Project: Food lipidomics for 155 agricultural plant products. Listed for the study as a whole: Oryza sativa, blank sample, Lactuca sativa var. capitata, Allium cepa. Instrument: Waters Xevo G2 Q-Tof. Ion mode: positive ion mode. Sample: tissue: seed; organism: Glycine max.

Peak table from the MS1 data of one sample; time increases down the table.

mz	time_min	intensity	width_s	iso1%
319.247	0.79	2.4e3	9	-
259.205	0.79	2.0e3	8	-
237.186	0.79	1.8e3	11	-
244.152	0.79	1.4e3	11	-
344.279	0.79	1.4e3	10	-
260.152	0.79	1.1e3	7	-
225.186	0.79	7.3e2	11	-
221.192	0.79	5.7e2	7	-
173.120	0.79	5.2e2	11	-
330.262	0.82	2.4e3	12	-
213.114	0.82	1.3e3	14	-
251.127	0.82	9.8e2	8	-
258.176	0.82	6.5e2	7	-
181.120	0.82	6.3e2	9	-
313.178	0.82	6.0e2	7	-
255.119	0.82	5.3e2	5	-
281.211	0.84	1.0e3	6	-
280.161	0.84	5.4e2	11	-
954.549	0.84	5.4e2	6	-
271.185	0.84	5.4e2	7	-
209.118	0.86	1.0e3	17	-
274.166	0.86	8.9e2	12	-
187.095	0.86	6.0e2	11	-
139.051	0.87	9.0e2	12	-
141.092	0.87	8.8e2	39	-
260.149	0.88	1.5e3	16	-
185.083	0.88	8.8e2	8	-
211.168	0.88	7.7e2	9	-
243.126	0.88	7.5e2	2	-
269.250	0.88	7.1e2	12	-
246.170	0.89	1.1e3	32	-
153.093	0.89	9.3e2	4	-
155.071	0.89	6.1e2	4	-
187.131	0.89	6.0e2	7	-
225.148	0.90	9.2e2	14	-
271.191	0.90	7.5e2	3	-
273.168	0.90	5.8e2	2	-
288.181	0.90	9.9e2	10	-
156.074	0.90	7.9e2	2	-
217.110	0.90	5.7e2	3	-
199.132	0.90	5.2e2	3	-
253.144	0.90	1.1e3	3	-
239.163	0.90	9.5e2	2	-
137.097	0.90	8.3e2	24	-
244.156	0.90	8.2e2	4	-
237.152	0.90	7.9e2	3	-
269.178	0.90	7.8e2	2	-
261.150	0.90	5.8e2	1	-
290.156	0.90	5.6e2	4	-
205.085	0.91	1.1e3	5	-
195.102	0.91	8.1e2	10	-
223.136	0.91	6.5e2	1	-
195.119	0.91	5.6e2	2	-
199.171	0.91	8.2e2	2	-
230.147	0.91	6.4e2	2	-
207.133	0.91	5.7e2	5	-
111.079	0.91	5.5e2	3	-
228.200	0.92	1.7e3	11	-
157.087	0.92	1.2e3	26	-
237.178	0.92	8.1e2	2	-
213.145	0.92	7.9e2	2	-
280.166	0.92	7.8e2	11	-
195.135	0.92	7.4e2	10	-
227.198	0.92	6.6e2	2	-
352.255	0.92	8.4e2	3	-
269.137	0.92	7.7e2	15	-
187.099	0.92	6.7e2	2	-
258.173	0.92	6.1e2	2	-
245.144	0.92	5.9e2	3	-
271.154	0.93	7.0e2	2	-
185.154	0.93	6.0e2	2	-
285.178	0.93	5.4e2	4	-
195.102	0.93	8.5e2	10	-
239.203	0.93	7.2e2	1	-
121.099	0.93	7.1e2	1	-
211.098	0.93	7.0e2	1	-
155.068	0.93	5.6e2	2	-
330.263	0.93	9.0e2	5	-
129.104	0.93	8.1e2	15	-
195.098	0.93	7.7e2	5	-
139.055	0.93	6.0e2	1	-
241.142	0.94	1.2e3	4	-
360.308	0.94	9.1e2	11	-
283.155	0.94	8.4e2	5	-
271.183	0.94	7.1e2	6	-
300.177	0.94	6.1e2	4	-
167.072	0.94	5.8e2	5	-
151.109	0.95	1.0e3	6	-
267.153	0.95	1.0e3	10	-
287.158	0.95	5.6e2	4	-
269.174	0.95	5.6e2	9	-
213.111	0.97	1.1e3	9	-
391.276	0.97	9.8e2	4	-
171.154	0.97	7.9e2	5	-
227.202	0.98	1.1e3	32	-
339.290	0.98	8.2e2	6	-
295.195	0.98	7.9e2	5	-
169.122	0.98	6.8e2	8	-
271.189	0.99	8.1e2	9	-
237.112	0.99	6.5e2	8	-
129.097	0.99	6.4e2	6	-
290.163	0.99	6.3e2	5	-
353.207	1.01	2.6e3	10	23
321.260	1.01	1.8e3	7	-
338.267	1.01	1.6e3	10	-
651.473	1.01	1.2e3	6	-
362.269	1.01	1.0e3	10	-
119.091	1.01	8.4e2	35	-
253.181	1.01	8.0e2	4	-
199.167	1.01	7.4e2	10	-
243.123	1.01	6.6e2	5	-
228.195	1.04	1.6e3	7	-
229.145	1.04	1.5e3	26	-
153.091	1.04	1.3e3	10	-
294.206	1.04	1.2e3	7	-
244.155	1.04	9.9e2	9	-
239.128	1.04	9.7e2	8	-
295.225	1.04	8.5e2	5	-
318.192	1.04	8.2e2	13	-
139.110	1.04	8.1e2	7	-
125.096	1.04	6.4e2	9	-
255.159	1.05	1.2e3	16	-
188.960	1.05	1.0e3	8	-
304.173	1.05	7.7e2	5	-
139.047	1.05	6.9e2	5	-
290.156	1.05	6.8e2	7	-
187.101	1.05	6.4e2	10	-
185.118	1.07	1.1e3	18	-
115.074	1.07	9.3e2	6	-
225.151	1.07	5.8e2	7	-
294.211	1.09	1.0e3	2	-
271.159	1.09	8.9e2	6	-
201.113	1.09	8.6e2	4	-
386.285	1.09	8.1e2	2	-
327.080	1.09	7.7e2	5	-
285.169	1.09	6.4e2	8	-
280.162	1.09	5.9e2	5	-
211.131	1.09	1.9e3	8	-
171.103	1.09	1.6e3	11	-
205.085	1.09	1.5e3	2	-
130.161	1.09	6.2e2	13	-
293.204	1.09	5.7e2	7	-
167.107	1.10	1.9e3	4	-
352.253	1.10	1.2e3	6	-
193.124	1.10	8.7e2	26	-
165.091	1.10	6.7e2	11	-
183.137	1.10	6.5e2	13	-
221.117	1.10	6.1e2	16	-
324.292	1.10	6.1e2	4	-
127.075	1.10	8.5e2	4	-
171.134	1.10	7.5e2	1	-
225.187	1.10	5.4e2	4	-
324.287	1.10	5.4e2	4	-
173.082	1.10	5.3e2	11	-
195.122	1.10	7.1e2	4	-
313.239	1.10	6.6e2	14	-
276.139	1.11	6.5e2	3	-
245.135	1.11	1.0e3	3	-
251.163	1.11	7.6e2	3	-
187.095	1.11	6.0e2	2	-
151.098	1.11	5.9e2	9	-
213.113	1.12	1.1e3	19	-
109.065	1.12	7.7e2	3	-
181.085	1.12	6.3e2	4	-
185.080	1.12	6.1e2	5	-
156.067	1.12	5.8e2	4	-
391.245	1.12	1.3e3	9	33
260.150	1.12	1.2e3	14	-
369.258	1.12	1.0e3	3	-
277.178	1.12	8.1e2	4	-
269.139	1.12	7.8e2	4	-
255.123	1.12	7.5e2	14	-
125.100	1.12	6.4e2	9	-
386.290	1.13	7.2e2	2	-
243.124	1.13	6.6e2	6	-
151.112	1.13	5.2e2	3	-
188.958	1.13	1.1e3	6	-
253.181	1.13	9.1e2	8	-
199.168	1.13	8.0e2	6	-
223.134	1.13	7.5e2	19	-
221.122	1.13	5.4e2	3	-
167.109	1.14	1.2e3	10	-
283.149	1.14	7.1e2	3	-
295.221	1.14	7.0e2	4	-
225.110	1.15	1.0e3	16	-
187.099	1.15	6.4e2	4	-
197.123	1.15	6.0e2	5	-
179.105	1.15	5.6e2	5	-
273.184	1.15	5.5e2	4	-
227.128	1.16	2.9e3	89	-
391.279	1.16	1.3e3	4	-
229.110	1.16	1.0e3	7	-
244.153	1.16	9.5e2	4	-
195.137	1.16	8.7e2	6	-
261.223	1.16	7.7e2	8	-
409.235	1.16	7.3e2	7	-
213.184	1.16	7.2e2	5	-
246.174	1.17	1.1e3	8	-
241.147	1.17	8.7e2	6	-
274.163	1.17	6.6e2	4	-
199.098	1.17	6.0e2	34	-
298.274	1.17	5.9e2	6	-
237.152	1.17	5.7e2	6	-
293.208	1.18	1.2e3	3	-
304.178	1.18	5.5e2	4	-
157.084	1.20	1.3e3	4	-
317.260	1.20	1.1e3	4	-
239.165	1.20	7.9e2	7	-
316.288	1.20	7.5e2	3	-
197.155	1.20	7.4e2	12	-
237.148	1.20	5.5e2	4	-
251.182	1.21	9.3e2	7	-
319.228	1.21	6.4e2	5	-
283.162	1.21	5.7e2	6	-
251.164	1.21	7.8e2	4	-
139.079	1.21	5.4e2	7	-
279.231	1.22	3.6e3	6	16
228.199	1.22	1.5e3	9	-
260.150	1.22	1.2e3	10	-
274.169	1.22	1.1e3	4	-
195.104	1.22	8.5e2	9	-
187.096	1.22	7.2e2	10	-
271.154	1.22	7.1e2	10	-
265.220	1.22	5.5e2	9	-
245.140	1.23	1.4e3	5	-
334.299	1.23	9.1e2	4	-
241.140	1.23	8.2e2	8	-
103.956	1.23	6.1e2	5	-
285.167	1.23	5.9e2	10	-
269.176	1.24	9.0e2	13	-
318.268	1.24	6.9e2	4	-
281.176	1.24	6.3e2	15	-
294.212	1.24	5.2e2	5	-
333.184	1.25	9.4e2	4	-
179.110	1.25	7.5e2	8	-
204.122	1.25	5.3e2	3	-
123.082	1.26	1.5e3	10	-
255.159	1.26	1.2e3	9	-
188.962	1.26	9.7e2	6	-
141.090	1.26	9.3e2	4	-
193.126	1.26	6.1e2	4	-
251.133	1.26	5.2e2	4	-
326.276	1.27	1.1e3	2	-
203.089	1.27	1.1e3	3	-
244.157	1.27	1.1e3	11	-
200.202	1.27	9.9e2	7	-
113.060	1.27	7.8e2	3	-
340.289	1.27	6.1e2	5	-
169.121	1.27	5.2e2	7	-
293.210	1.28	1.6e3	5	-
304.177	1.28	1.0e3	4	-
139.112	1.28	5.4e2	11	-
324.289	1.29	2.1e3	5	23
355.288	1.29	1.6e3	4	-
157.088	1.29	1.3e3	9	-
211.100	1.29	1.3e3	4	-
334.294	1.29	8.5e2	3	-
151.149	1.29	7.1e2	2	-
155.069	1.29	5.4e2	10	-
316.283	1.29	3.3e3	4	-
258.130	1.29	8.5e2	2	-
225.151	1.30	1.2e3	3	-
356.289	1.30	1.0e3	4	-
150.027	1.30	7.2e2	2	-
109.104	1.30	6.5e2	8	-
279.198	1.30	6.1e2	3	-
218.143	1.30	5.2e2	8	-
316.286	1.30	2.9e3	6	-
267.123	1.30	8.5e2	7	-
195.099	1.30	7.8e2	3	-
127.075	1.30	5.8e2	9	-
253.141	1.30	5.8e2	2	-
355.281	1.31	1.6e3	7	-
340.258	1.31	7.7e2	6	-
217.108	1.31	6.3e2	5	-
339.250	1.31	3.7e3	6	-
364.319	1.31	3.2e3	4	-
211.106	1.31	1.3e3	4	-
225.115	1.31	9.3e2	6	-
248.154	1.31	7.1e2	2	-
255.197	1.31	7.0e2	5	-
215.132	1.31	6.5e2	4	-
301.141	1.31	5.7e2	6	-
259.194	1.31	5.6e2	2	-
275.200	1.31	5.3e2	5	-
190.958	1.32	1.6e3	11	-
139.050	1.32	1.2e3	8	-
241.218	1.32	7.3e2	2	-
179.109	1.32	6.8e2	4	-
304.172	1.32	6.6e2	6	-
119.090	1.32	6.2e2	5	-
246.143	1.32	5.6e2	2	-
262.166	1.33	9.4e2	11	-
274.168	1.33	8.8e2	7	-
206.091	1.33	8.1e2	5	-
169.087	1.34	2.5e3	42	-
334.290	1.34	1.1e3	4	-
253.144	1.34	9.1e2	8	-
274.162	1.34	7.1e2	4	-
171.134	1.34	5.5e2	4	-
300.184	1.34	5.3e2	5	-
129.103	1.35	1.0e3	8	-
257.140	1.35	6.4e2	7	-
299.259	1.36	2.5e3	8	-
239.165	1.36	1.0e3	6	-
251.187	1.36	9.3e2	16	-
141.094	1.36	8.2e2	6	-
181.125	1.36	7.6e2	3	-
193.123	1.36	6.2e2	2	-
276.145	1.36	5.3e2	5	-
209.123	1.36	1.2e3	4	-
354.277	1.36	6.7e2	3	-
251.161	1.36	5.9e2	7	-
302.195	1.36	5.8e2	5	-
253.220	1.36	5.6e2	4	-
468.306	1.36	5.5e2	6	-
301.153	1.36	5.5e2	4	-
699.353	1.37	1.3e3	4	34
297.242	1.37	8.6e2	2	-
243.123	1.37	6.7e2	8	-
271.192	1.37	5.6e2	3	-
694.400	1.38	2.1e3	5	46
298.278	1.38	1.4e3	2	-
213.116	1.38	1.0e3	11	-
199.099	1.38	8.2e2	5	-
251.131	1.38	6.5e2	7	-
143.073	1.38	5.9e2	4	-
228.132	1.39	9.4e2	5	-
272.148	1.39	7.6e2	4	-
211.098	1.39	7.6e2	5	-
255.235	1.39	7.1e2	5	-
269.248	1.40	2.0e3	25	-
229.145	1.40	1.4e3	14	-
167.109	1.40	1.2e3	8	-
395.275	1.40	1.1e3	5	-
255.159	1.40	1.1e3	6	-
195.141	1.40	9.1e2	7	-
111.082	1.40	8.9e2	13	-
213.150	1.40	8.1e2	8	-
255.196	1.40	7.9e2	11	-
391.280	1.40	5.5e2	7	-
218.138	1.40	5.4e2	10	-
399.250	1.40	9.3e2	6	-
225.117	1.40	7.2e2	6	-
127.077	1.40	7.0e2	13	-
263.238	1.40	5.3e2	4	-
371.279	1.43	2.4e3	5	-
393.260	1.43	2.3e3	7	-
211.131	1.43	2.0e3	6	-
372.290	1.43	7.0e2	5	-
207.137	1.43	5.8e2	14	-
409.235	1.44	1.3e3	4	-
267.155	1.44	1.1e3	12	-
297.243	1.44	8.3e2	4	-
598.305	1.44	6.8e2	5	-
326.281	1.44	5.6e2	8	-
333.183	1.45	2.6e3	8	-
237.187	1.45	2.6e3	7	26
388.302	1.45	1.5e3	6	-
269.172	1.45	7.7e2	8	-
135.116	1.45	7.4e2	6	-
356.282	1.45	6.0e2	7	-
149.132	1.45	6.0e2	6	-
139.055	1.45	5.5e2	5	-
195.137	1.47	1.9e3	12	-
123.117	1.47	9.6e2	8	-
247.227	1.47	6.6e2	19	-
241.142	1.47	6.0e2	9	-
256.160	1.47	5.8e2	9	-
243.158	1.47	5.5e2	5	-
312.253	1.49	3.5e3	5	-
320.223	1.49	3.3e3	7	-
223.169	1.49	2.0e3	9	-
179.145	1.49	1.6e3	5	-
115.078	1.49	1.4e3	4	-
280.161	1.49	1.1e3	11	-
181.123	1.49	9.1e2	15	-
165.093	1.49	8.7e2	18	-
239.130	1.49	7.4e2	6	-
403.238	1.49	7.2e2	8	-
300.187	1.49	6.7e2	6	-
173.083	1.49	6.6e2	13	-
255.204	1.49	6.3e2	9	-
255.127	1.49	6.1e2	16	-
258.119	1.49	5.3e2	7	-
137.134	1.50	1.2e3	5	-
304.177	1.50	7.7e2	5	-
391.284	1.50	7.0e2	5	-
151.150	1.50	6.5e2	6	-
193.139	1.50	6.2e2	10	-
276.181	1.50	6.2e2	28	-
217.109	1.50	5.3e2	5	-
213.112	1.52	1.3e3	11	-
620.360	1.52	1.3e3	9	-
246.171	1.52	1.1e3	13	-
193.126	1.52	7.4e2	9	-
328.281	1.52	7.2e2	6	-
344.314	1.52	6.7e2	6	-
613.440	1.52	6.5e2	4	-
262.164	1.54	9.9e2	7	-
